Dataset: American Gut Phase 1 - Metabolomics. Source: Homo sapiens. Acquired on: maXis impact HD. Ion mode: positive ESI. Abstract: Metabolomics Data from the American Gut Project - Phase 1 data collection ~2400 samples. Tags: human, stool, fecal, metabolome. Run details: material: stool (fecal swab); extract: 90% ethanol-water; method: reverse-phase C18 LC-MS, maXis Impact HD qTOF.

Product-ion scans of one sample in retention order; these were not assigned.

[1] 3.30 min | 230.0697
<pre>
105.032/58
106.034/14
149.058/19
150.061/25
160.991/6
163.026/7
179.001/12
181.037/5
197.010/19
207.053/8
212.102/6
215.021/29
225.064/9
230.070/100
</pre>

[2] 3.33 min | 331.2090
<pre>
116.098/3
121.055/3
129.070/4
144.064/3
150.061/2
151.111/3
165.091/2
181.095/4
195.063/4
211.082/6
227.206/3
287.076/3
329.193/9
331.208/100
</pre>

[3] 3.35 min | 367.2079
<pre>
119.088/13
159.068/11
165.096/10
181.122/10
191.032/10
213.096/11
251.126/29
252.118/15
306.254/11
349.198/13
365.116/17
365.185/27
365.234/11
367.205/100
</pre>

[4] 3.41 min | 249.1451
<pre>
110.974/11
133.012/11
137.059/10
159.080/11
184.074/8
186.095/7
199.084/11
207.118/10
218.093/10
220.089/17
220.880/9
225.034/13
226.093/8
249.142/100
</pre>

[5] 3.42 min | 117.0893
<pre>
75.042/21
89.055/20
113.952/27
117.089/100
</pre>

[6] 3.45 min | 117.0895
<pre>
75.042/7
83.042/9
87.041/19
89.057/32
117.090/100
</pre>

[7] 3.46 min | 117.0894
<pre>
75.041/18
76.932/11
79.053/13
83.037/17
89.057/74
97.067/18
117.090/100
</pre>

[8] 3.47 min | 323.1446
<pre>
119.087/73
129.069/63
151.959/57
163.148/55
173.191/57
179.107/53
235.073/63
237.121/100
274.980/86
284.103/65
284.860/59
293.050/76
298.098/65
312.101/65
</pre>

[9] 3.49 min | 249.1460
<pre>
97.062/5
129.052/6
173.991/6
184.002/6
185.085/5
189.193/7
192.095/7
209.073/5
213.029/8
221.110/5
237.953/10
245.025/8
247.186/5
249.145/100
</pre>

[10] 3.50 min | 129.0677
<pre>
97.907/10
97.966/6
100.991/5
106.998/5
114.966/9
129.069/100
</pre>

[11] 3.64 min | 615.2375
<pre>
80.953/11
99.046/9
153.096/10
210.061/9
224.098/10
225.066/12
243.156/10
264.206/9
339.146/10
358.953/12
369.156/10
377.091/10
501.124/10
615.238/100
</pre>

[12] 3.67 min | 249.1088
<pre>
88.990/3
102.982/6
124.083/6
125.070/7
155.967/5
166.084/7
191.071/5
221.048/6
231.026/5
243.097/4
249.107/100
</pre>

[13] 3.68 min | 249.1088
<pre>
125.088/6
147.120/7
165.006/5
169.119/5
173.092/12
187.061/5
191.123/5
193.018/5
194.098/5
203.951/7
226.065/6
238.955/5
243.089/5
249.109/100
</pre>

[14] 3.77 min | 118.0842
<pre>
94.940/4
115.054/12
118.085/100
</pre>

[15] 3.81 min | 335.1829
<pre>
95.083/4
137.094/4
151.099/4
246.023/4
259.124/4
277.103/5
281.013/4
287.322/4
291.097/7
301.222/4
309.099/5
315.220/6
333.090/5
335.181/100
</pre>

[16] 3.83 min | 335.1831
<pre>
173.042/5
205.080/5
222.021/5
248.966/5
263.092/10
264.959/5
275.097/5
297.011/6
299.187/7
300.059/5
303.055/5
333.150/6
333.230/8
335.181/100
</pre>

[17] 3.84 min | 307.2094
<pre>
91.051/26
132.958/28
136.073/27
161.099/30
176.941/36
211.090/29
272.084/29
278.873/27
287.169/40
303.997/27
304.152/29
305.144/44
305.171/71
307.214/100
</pre>

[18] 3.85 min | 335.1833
<pre>
79.020/10
95.045/5
99.045/11
112.072/8
167.065/5
169.123/8
170.957/5
171.067/7
207.095/7
219.115/6
228.945/8
235.085/7
333.124/7
335.182/100
</pre>

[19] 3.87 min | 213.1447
<pre>
106.036/7
128.054/6
128.982/6
137.091/8
149.939/10
157.105/7
161.086/6
170.080/7
175.072/6
176.158/6
195.120/8
196.126/7
209.033/12
213.144/100
</pre>

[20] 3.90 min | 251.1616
<pre>
99.042/6
120.079/4
157.097/5
170.105/6
186.124/5
235.083/5
237.054/6
247.100/6
249.145/3
251.161/100
</pre>

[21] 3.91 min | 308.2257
<pre>
79.051/23
92.017/27
192.106/23
214.962/23
215.149/22
217.157/21
218.863/21
230.961/28
239.095/21
269.107/27
290.212/100
291.210/27
303.066/23
306.163/23
</pre>

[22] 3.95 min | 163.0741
<pre>
79.022/3
97.985/3
99.057/2
102.970/3
105.033/100
107.011/4
115.055/3
118.022/4
130.071/3
134.982/3
146.105/2
149.065/13
163.073/75
</pre>

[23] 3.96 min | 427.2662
<pre>
123.047/4
128.063/5
140.002/5
160.994/5
245.108/4
275.129/4
332.039/4
345.137/7
372.076/4
377.174/5
423.907/4
424.758/5
425.227/6
427.266/100
</pre>

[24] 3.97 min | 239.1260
<pre>
89.058/6
105.031/84
106.035/6
123.077/11
133.080/7
135.045/7
149.081/5
156.971/6
163.075/100
164.075/10
203.026/6
218.874/12
227.938/9
239.122/18
</pre>

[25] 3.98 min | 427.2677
<pre>
143.083/4
197.133/4
199.247/4
207.094/4
211.026/4
214.917/4
259.072/4
270.988/4
328.369/4
359.107/4
384.929/4
385.029/5
425.245/12
427.265/100
</pre>

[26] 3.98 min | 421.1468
<pre>
113.054/11
116.072/14
191.979/13
231.117/12
242.048/10
261.109/10
269.174/24
299.849/10
328.098/11
397.464/12
403.206/12
419.166/12
419.234/14
421.146/100
</pre>

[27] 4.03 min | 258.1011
<pre>
105.032/38
106.019/6
106.033/12
129.099/6
163.074/100
164.078/50
167.022/6
179.005/13
197.011/18
215.024/17
236.113/7
238.085/8
253.920/7
258.103/44
</pre>

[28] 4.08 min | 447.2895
<pre>
227.126/11
228.131/5
245.132/10
261.108/11
264.141/5
301.086/7
319.036/6
330.025/8
355.115/8
389.100/7
411.255/6
419.681/5
445.190/9
447.294/100
</pre>

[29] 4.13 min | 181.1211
<pre>
79.055/6
81.068/6
91.027/10
105.032/49
117.090/5
121.062/6
135.056/5
139.072/5
149.059/5
157.049/6
166.057/29
173.044/10
179.001/12
181.120/100
</pre>

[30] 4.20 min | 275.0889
<pre>
133.101/6
136.062/7
145.109/7
181.120/10
190.984/6
197.041/7
232.007/7
240.054/8
241.116/7
252.101/7
253.088/7
259.160/7
273.168/7
275.088/100
</pre>

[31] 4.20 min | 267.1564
<pre>
84.042/10
128.963/6
149.823/9
173.096/6
192.096/7
194.101/5
207.139/6
215.039/6
233.116/6
237.086/11
251.060/8
251.116/6
256.759/9
267.158/100
</pre>

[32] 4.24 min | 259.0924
<pre>
127.112/4
137.969/6
145.913/6
149.012/6
152.076/5
183.101/6
183.139/6
186.915/4
201.152/7
215.046/4
219.090/5
229.992/7
257.250/5
259.094/100
</pre>

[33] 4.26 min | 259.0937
<pre>
99.040/4
137.062/5
158.928/4
178.989/5
189.052/4
199.103/4
202.040/4
202.119/3
202.959/4
213.977/6
239.101/4
241.089/5
246.024/4
259.093/100
</pre>

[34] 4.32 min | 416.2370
<pre>
97.100/42
107.084/36
125.096/95
126.098/36
143.103/42
171.095/38
189.116/100
190.122/62
205.129/40
227.123/64
281.206/62
286.143/40
381.185/38
386.158/42
</pre>

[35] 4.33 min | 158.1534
<pre>
77.041/10
97.994/5
102.031/6
102.087/10
137.076/6
151.974/4
158.152/100
</pre>

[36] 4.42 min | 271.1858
<pre>
99.076/5
125.134/8
147.100/6
173.114/6
175.150/5
202.999/13
205.079/5
223.070/5
235.090/6
237.062/7
248.125/5
254.149/6
267.096/6
271.187/100
</pre>

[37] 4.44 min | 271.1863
<pre>
125.091/8
140.997/9
160.120/7
179.141/6
212.983/7
215.073/10
255.156/8
256.164/12
271.186/100
</pre>

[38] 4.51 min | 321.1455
<pre>
100.992/10
134.999/11
152.025/7
207.098/9
217.122/8
220.967/9
238.982/9
278.908/8
284.851/8
287.083/8
288.180/11
301.219/8
319.158/18
321.146/100
</pre>

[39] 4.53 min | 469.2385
<pre>
109.102/83
231.204/76
237.148/76
245.166/73
277.065/88
298.059/85
336.407/81
337.155/68
351.230/88
351.897/73
442.021/73
457.845/88
463.537/100
469.240/88
</pre>

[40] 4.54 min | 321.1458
<pre>
85.028/20
148.897/7
155.969/10
178.998/7
203.130/8
221.940/9
235.104/8
245.153/7
258.840/9
295.119/9
300.189/9
302.112/14
319.155/17
321.143/100
</pre>

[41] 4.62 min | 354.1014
<pre>
120.079/16
123.087/16
148.083/16
183.035/13
192.136/14
199.024/16
221.046/15
233.114/15
236.894/16
309.247/14
325.901/21
339.712/19
352.222/21
354.101/100
</pre>

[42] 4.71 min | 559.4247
<pre>
111.079/71
127.113/47
129.058/44
176.137/50
233.077/51
233.112/46
233.174/91
266.020/44
291.221/57
322.964/40
465.343/42
541.408/54
542.391/100
557.311/42
</pre>

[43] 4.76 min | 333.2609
<pre>
81.068/12
95.084/13
121.099/9
135.115/11
149.059/11
149.129/9
169.122/13
201.145/10
203.123/12
204.128/10
261.224/17
279.231/100
280.234/33
297.241/18
</pre>

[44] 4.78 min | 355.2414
<pre>
128.953/12
131.084/11
205.074/9
260.152/7
260.985/8
282.059/12
285.132/10
296.878/8
304.131/8
308.915/10
336.759/10
353.093/13
353.232/17
355.246/100
</pre>

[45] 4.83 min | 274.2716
<pre>
104.064/10
131.076/5
171.062/6
177.023/11
193.047/8
212.243/7
230.952/5
231.119/7
240.097/7
244.135/6
256.047/7
256.262/6
257.119/6
274.273/100
</pre>

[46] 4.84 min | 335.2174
<pre>
99.115/8
99.988/12
115.055/9
125.099/9
150.069/10
187.144/13
201.098/11
269.142/13
297.183/10
317.188/10
326.154/9
333.156/11
333.210/9
335.215/100
</pre>

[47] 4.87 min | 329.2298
<pre>
98.984/9
129.071/11
139.110/15
140.138/10
157.074/9
168.104/9
203.112/10
205.081/10
207.142/12
223.140/10
270.102/9
284.189/8
311.228/13
329.227/100
</pre>

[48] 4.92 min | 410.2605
<pre>
109.064/35
139.070/35
156.109/34
167.077/40
175.082/30
195.103/56
227.140/33
275.204/35
303.091/32
339.232/32
342.941/37
345.104/36
351.213/33
410.262/100
</pre>

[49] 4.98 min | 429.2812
<pre>
136.922/98
150.061/50
179.087/59
201.094/53
247.149/45
295.194/45
323.123/53
335.145/45
341.126/100
373.724/53
389.222/59
398.120/50
427.199/48
427.241/60
</pre>

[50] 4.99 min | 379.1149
<pre>
86.094/10
99.084/15
127.117/12
143.091/9
158.954/10
200.072/9
227.190/13
281.974/10
322.083/8
334.012/8
355.150/8
376.004/8
377.261/10
379.117/100
</pre>

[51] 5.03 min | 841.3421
<pre>
121.064/9
129.098/8
187.115/8
191.111/11
221.135/9
337.970/8
373.236/9
503.128/8
526.248/11
661.288/11
694.357/12
778.348/8
781.332/15
841.353/100
</pre>

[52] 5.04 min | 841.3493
<pre>
143.076/9
237.160/8
307.967/8
312.166/8
372.210/10
399.216/10
481.216/11
540.321/9
645.127/8
721.315/10
781.291/10
811.114/8
837.393/10
841.348/100
</pre>

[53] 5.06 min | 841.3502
<pre>
115.969/8
145.099/8
280.177/10
297.180/8
331.053/8
411.151/8
460.255/11
481.215/8
492.959/8
581.347/11
721.318/15
781.319/53
839.101/8
841.347/100
</pre>

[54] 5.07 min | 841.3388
<pre>
147.079/7
161.096/7
187.901/10
196.133/10
296.087/8
339.199/8
421.198/9
431.218/9
661.272/19
688.885/12
721.325/15
786.285/8
807.181/8
841.350/100
</pre>

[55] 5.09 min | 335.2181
<pre>
117.069/8
150.048/9
181.155/8
205.069/6
215.129/6
230.134/7
245.035/7
275.165/10
289.130/7
303.019/7
333.119/7
333.165/15
333.200/16
335.219/100
</pre>

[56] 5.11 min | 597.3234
<pre>
125.096/10
211.093/10
214.070/5
227.122/5
242.278/5
300.116/5
329.159/6
388.172/5
409.223/6
410.217/5
440.815/6
443.211/6
595.340/12
597.324/100
</pre>

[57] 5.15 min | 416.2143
<pre>
99.912/2
117.119/2
119.084/100
120.087/13
129.054/4
135.080/24
159.115/3
222.127/2
267.064/3
281.140/6
306.665/3
413.205/2
414.067/2
414.097/2
</pre>

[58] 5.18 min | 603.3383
<pre>
125.096/20
153.093/20
171.098/20
189.112/27
227.123/36
379.210/11
397.217/38
415.234/100
416.236/20
417.242/17
567.329/12
568.320/15
585.329/23
586.329/17
</pre>

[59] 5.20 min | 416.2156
<pre>
107.086/5
119.024/4
119.085/100
120.089/11
129.064/5
133.066/8
135.080/17
136.086/4
178.168/3
246.126/5
281.137/4
349.730/4
351.179/3
385.195/3
</pre>

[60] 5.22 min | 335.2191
<pre>
95.086/2
147.114/2
150.138/2
181.165/2
206.092/2
227.202/2
242.040/2
271.022/2
318.222/2
333.041/2
333.185/2
333.212/2
333.262/3
335.220/100
</pre>
